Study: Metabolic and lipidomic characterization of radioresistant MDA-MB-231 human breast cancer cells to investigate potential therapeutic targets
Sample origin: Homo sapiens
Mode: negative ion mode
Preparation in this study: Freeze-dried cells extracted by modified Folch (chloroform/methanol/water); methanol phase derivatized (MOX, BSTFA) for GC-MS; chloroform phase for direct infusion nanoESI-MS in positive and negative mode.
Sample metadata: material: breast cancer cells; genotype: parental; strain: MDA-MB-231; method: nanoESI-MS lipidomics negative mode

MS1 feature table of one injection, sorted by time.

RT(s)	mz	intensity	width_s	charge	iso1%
99	511.1	6.0e3	9	1	53
99	808.4	5.8e3	8	-	-
99	582.5	5.6e3	7	-	-
99	1041.7	3.0e3	2	-	-
99	598.1	2.7e3	11	-	-
99	838.5	2.7e3	14	-	-
99	1014.5	2.7e3	6	1	59
99	762.9	2.4e3	1	-	-
99	556.6	4.0e3	10	-	-
99	630.5	2.8e3	7	-	-
99	1036.6	2.7e3	8	-	-
99	750.5	3.2e3	7	-	-
99	533.1	3.0e3	10	-	-
99	859.5	2.5e3	4	-	-
99	846.6	2.3e3	3	-	-
100	886.6	6.1e3	4	-	-
100	538.2	6.1e3	10	-	-
100	567.1	4.6e3	6	-	-
100	809.6	3.0e3	1	-	-
100	773.6	2.8e3	5	-	-
100	576.3	2.6e3	2	-	-
100	639.1	2.5e3	5	-	-
100	820.4	2.5e3	5	-	-
100	774.5	3.3e3	6	-	-
100	591.2	3.2e3	6	-	-
100	750.8	2.7e3	2	-	-
100	540.1	4.3e3	7	-	-
100	580.3	4.3e3	8	-	-
100	635.0	3.0e3	4	-	-
100	883.6	2.8e3	5	-	-
100	1063.9	2.3e3	2	-	-
100	746.5	2.7e3	5	-	-
100	809.5	3.7e3	12	-	-
100	718.3	3.0e3	1	-	-
100	837.5	2.8e3	7	-	-
100	1038.2	2.8e3	13	-	-
100	577.0	2.4e3	13	-	-
100	837.7	3.2e3	4	-	-
100	589.4	3.2e3	2	-	-
100	1066.9	3.0e3	5	-	-
